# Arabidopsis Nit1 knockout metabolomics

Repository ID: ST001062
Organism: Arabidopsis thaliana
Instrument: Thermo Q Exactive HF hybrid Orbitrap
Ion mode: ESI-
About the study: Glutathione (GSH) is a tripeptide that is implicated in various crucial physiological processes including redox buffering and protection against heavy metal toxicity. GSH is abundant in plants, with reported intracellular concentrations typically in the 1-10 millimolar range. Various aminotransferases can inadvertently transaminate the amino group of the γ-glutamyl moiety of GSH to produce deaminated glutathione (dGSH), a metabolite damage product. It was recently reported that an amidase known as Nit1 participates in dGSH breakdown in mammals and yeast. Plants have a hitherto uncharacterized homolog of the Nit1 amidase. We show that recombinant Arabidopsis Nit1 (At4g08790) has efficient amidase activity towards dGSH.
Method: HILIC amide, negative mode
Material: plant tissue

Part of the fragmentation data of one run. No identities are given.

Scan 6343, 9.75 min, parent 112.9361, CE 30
m/e Intensity
63.9611 1
79.9561 15
112.9361 100

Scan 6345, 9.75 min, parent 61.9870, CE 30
m/e Intensity
61.9870 100

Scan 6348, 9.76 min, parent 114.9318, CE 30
m/e Intensity
71.0125 6
79.9560 7
81.9518 7
114.9319 100

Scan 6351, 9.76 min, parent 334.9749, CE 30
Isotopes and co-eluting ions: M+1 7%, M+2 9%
m/e Intensity
78.9577 4
112.9361 100
152.9948 13
154.9991 10
173.1040 3
241.0126 4
243.0164 9

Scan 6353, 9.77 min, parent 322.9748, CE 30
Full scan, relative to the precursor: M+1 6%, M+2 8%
m/e Intensity
112.9361 100

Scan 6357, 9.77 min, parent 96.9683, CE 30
m/e Intensity
78.9578 100
96.9684 15

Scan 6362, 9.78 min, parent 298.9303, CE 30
m/e Intensity
112.9361 100
215.8102 6

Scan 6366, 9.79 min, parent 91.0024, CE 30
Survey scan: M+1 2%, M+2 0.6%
m/e Intensity
62.1938 93
75.8359 82
76.4569 100

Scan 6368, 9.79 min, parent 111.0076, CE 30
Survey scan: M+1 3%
m/e Intensity
55.1963 5
67.0177 41
111.0077 100

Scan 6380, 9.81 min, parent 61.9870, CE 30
m/e Intensity
61.9870 100

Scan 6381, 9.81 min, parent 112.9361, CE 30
m/e Intensity
68.9945 1
79.9561 15
112.9361 100

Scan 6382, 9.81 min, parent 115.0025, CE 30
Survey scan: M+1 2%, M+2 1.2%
m/e Intensity
71.0125 100
81.9527 6
115.0025 7

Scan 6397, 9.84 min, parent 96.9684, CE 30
m/e Intensity
78.9578 100
96.9684 14

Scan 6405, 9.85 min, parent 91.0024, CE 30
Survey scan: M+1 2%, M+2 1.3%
m/e Intensity
52.3585 83
52.5917 83
64.6142 82
88.7567 100

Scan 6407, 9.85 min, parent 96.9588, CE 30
m/e Intensity
79.9561 6
96.9589 100

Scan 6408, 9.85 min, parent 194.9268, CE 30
m/e Intensity
96.9589 100

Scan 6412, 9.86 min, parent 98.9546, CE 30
m/e Intensity
81.9519 5
81.9599 1
98.9548 100

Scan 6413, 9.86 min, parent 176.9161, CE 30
m/e Intensity
96.9588 100
176.9157 5

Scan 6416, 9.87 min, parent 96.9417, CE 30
m/e Intensity
79.9561 100

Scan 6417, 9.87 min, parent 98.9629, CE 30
m/e Intensity
81.9519 27
98.9630 100

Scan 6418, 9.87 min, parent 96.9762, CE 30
m/e Intensity
79.9561 100
96.9792 8

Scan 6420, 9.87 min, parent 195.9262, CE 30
m/e Intensity
96.9589 100
97.9579 75
195.9264 3

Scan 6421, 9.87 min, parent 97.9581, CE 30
m/e Intensity
80.9555 5
80.9603 1
97.9579 100

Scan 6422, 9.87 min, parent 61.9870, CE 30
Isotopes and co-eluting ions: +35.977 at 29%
m/e Intensity
61.9870 100

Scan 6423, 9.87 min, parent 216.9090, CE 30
m/e Intensity
96.9589 100
216.9092 4

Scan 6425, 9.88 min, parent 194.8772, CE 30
m/e Intensity
96.9589 100

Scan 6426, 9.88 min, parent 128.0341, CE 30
m/e Intensity
68.5019 3
128.0343 100

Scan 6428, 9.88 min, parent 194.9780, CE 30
m/e Intensity
96.9589 100

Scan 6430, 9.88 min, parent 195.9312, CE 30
m/e Intensity
96.9589 100
97.9579 74

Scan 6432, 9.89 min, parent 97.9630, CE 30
m/e Intensity
80.9555 100
